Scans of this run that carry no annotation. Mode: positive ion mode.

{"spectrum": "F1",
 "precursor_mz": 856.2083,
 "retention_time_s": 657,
 "mz": [299.0615, 300.0643, 301.0609, 355.0692, 356.0702, 357.0680, 358.0670, 359.0288, 373.0945, 856.2078],
 "y": [855, 726, 683, 1823, 1446, 2156, 867, 810, 712, 9999]}

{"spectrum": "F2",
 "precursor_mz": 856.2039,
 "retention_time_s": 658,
 "mz": [299.0589, 301.0559, 355.0723, 356.0695, 357.0668, 358.0642, 359.0240, 429.0890, 601.5182, 856.2069],
 "y": [1316, 982, 3130, 1848, 3524, 1179, 1028, 753, 1257, 9999]}

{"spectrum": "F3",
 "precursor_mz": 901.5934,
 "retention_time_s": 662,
 "mz": [321.2423, 417.2478, 533.3345, 641.5084, 707.4703, 897.7528, 898.7604, 899.6264, 899.7618, 901.5983],
 "y": [357, 360, 364, 291, 298, 2357, 3071, 333, 1099, 9999]}

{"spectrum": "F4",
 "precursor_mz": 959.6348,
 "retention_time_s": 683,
 "mz": [87.0429, 533.3231, 591.3751, 649.4060, 707.4493, 897.7553, 959.6384],
 "y": [295, 620, 322, 439, 399, 372, 9999]}

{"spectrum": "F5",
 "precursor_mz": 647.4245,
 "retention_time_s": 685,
 "mz": [632.7521, 647.4233],
 "y": [513, 9999]}

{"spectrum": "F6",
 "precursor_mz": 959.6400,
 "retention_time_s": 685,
 "mz": [957.6639, 959.6386],
 "y": [434, 9999]}

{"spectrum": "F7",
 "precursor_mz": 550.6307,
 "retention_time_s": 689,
 "mz": [298.3442, 550.6284],
 "y": [389, 9999]}

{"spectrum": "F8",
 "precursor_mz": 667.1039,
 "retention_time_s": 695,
 "mz": [394.2368, 417.2540, 651.7681, 667.1022],
 "y": [658, 514, 697, 9999]}

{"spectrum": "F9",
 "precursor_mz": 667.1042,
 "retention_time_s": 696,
 "mz": [417.2513, 475.2940, 481.3075, 537.4026, 649.4107, 651.4373, 651.7737, 667.1041],
 "y": [378, 360, 408, 473, 482, 469, 503, 9999]}

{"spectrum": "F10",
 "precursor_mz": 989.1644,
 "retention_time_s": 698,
 "mz": [117.0893, 200.1213, 307.2619, 591.3742, 824.5450, 989.1637],
 "y": [352, 276, 280, 273, 263, 9999]}

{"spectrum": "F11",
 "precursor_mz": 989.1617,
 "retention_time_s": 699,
 "mz": [988.6598, 989.1623],
 "y": [9818, 9999]}

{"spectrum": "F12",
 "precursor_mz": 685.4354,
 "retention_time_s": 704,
 "mz": [683.4475, 685.4354],
 "y": [130, 9999]}

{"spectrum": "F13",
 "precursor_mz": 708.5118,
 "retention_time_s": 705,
 "mz": [439.2021, 495.2648, 496.2679, 551.3281, 552.3342, 607.3910, 608.3946, 663.4524, 664.4561, 665.4561],
 "y": [1365, 7763, 2519, 8573, 3540, 9999, 4260, 9076, 4399, 850]}

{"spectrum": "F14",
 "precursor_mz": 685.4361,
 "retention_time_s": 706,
 "mz": [685.4358],
 "y": [9999]}

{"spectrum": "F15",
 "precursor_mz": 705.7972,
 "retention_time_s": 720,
 "mz": [495.2695, 551.3135, 607.3958, 608.3974, 641.5071, 642.5074, 663.4526, 690.1300, 690.4572, 705.7990],
 "y": [949, 992, 1360, 611, 3186, 1028, 1505, 532, 859, 9999]}

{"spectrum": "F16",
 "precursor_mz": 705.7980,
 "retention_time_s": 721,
 "mz": [495.2597, 551.3240, 607.3906, 641.5092, 642.5079, 663.4465, 690.1272, 690.4566, 690.7966, 705.7996],
 "y": [1154, 1299, 1667, 3230, 572, 1149, 601, 950, 781, 9999]}

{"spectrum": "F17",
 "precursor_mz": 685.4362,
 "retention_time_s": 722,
 "mz": [615.4945, 616.4991, 617.4929, 683.4330, 685.4340],
 "y": [5004, 1803, 422, 343, 9999]}

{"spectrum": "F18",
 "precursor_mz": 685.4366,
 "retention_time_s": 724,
 "mz": [90.9770, 615.4113, 615.4953, 616.5013, 617.4987, 683.4261, 685.4393],
 "y": [455, 331, 6923, 2783, 612, 715, 9999]}

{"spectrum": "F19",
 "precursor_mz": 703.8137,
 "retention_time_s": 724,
 "mz": [475.2890, 495.2589, 551.3199, 576.5119, 607.3925, 663.4567, 690.1234, 690.4568, 690.8134, 691.1313],
 "y": [4909, 5000, 5590, 4772, 6454, 4682, 9999, 4726, 5497, 5180]}

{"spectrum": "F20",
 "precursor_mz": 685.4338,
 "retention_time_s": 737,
 "mz": [683.4457, 685.4363],
 "y": [1139, 9999]}

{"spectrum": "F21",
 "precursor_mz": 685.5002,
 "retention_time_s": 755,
 "mz": [90.9766, 301.2101, 617.5114, 618.5127, 619.5179, 683.4421],
 "y": [581, 244, 9999, 4377, 1072, 221]}

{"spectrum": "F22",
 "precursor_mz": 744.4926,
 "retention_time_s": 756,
 "mz": [301.2080, 489.2313, 617.5052, 707.4493, 729.1559, 744.4917],
 "y": [736, 535, 2048, 549, 696, 9999]}

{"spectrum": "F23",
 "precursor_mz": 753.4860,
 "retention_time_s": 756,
 "mz": [158.9646, 617.5101, 618.4515, 618.5164, 619.5115],
 "y": [525, 9999, 704, 5341, 1003]}

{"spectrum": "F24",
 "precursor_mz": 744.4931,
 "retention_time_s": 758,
 "mz": [467.2514, 617.5072, 728.8163, 729.1607, 729.4875, 744.4915],
 "y": [404, 768, 564, 573, 379, 9999]}

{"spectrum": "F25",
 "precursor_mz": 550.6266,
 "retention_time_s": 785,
 "mz": [107.9671, 550.6288],
 "y": [530, 9999]}

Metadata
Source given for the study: food metagenome
Acquired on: maXis
Preparation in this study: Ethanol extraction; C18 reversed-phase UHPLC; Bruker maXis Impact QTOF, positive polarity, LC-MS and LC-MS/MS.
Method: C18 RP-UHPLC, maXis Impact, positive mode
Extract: ethanol
Food: Tupiro
Material: food
Setting: Amazon food
Study: UrbanizationGradient Foods
MassIVE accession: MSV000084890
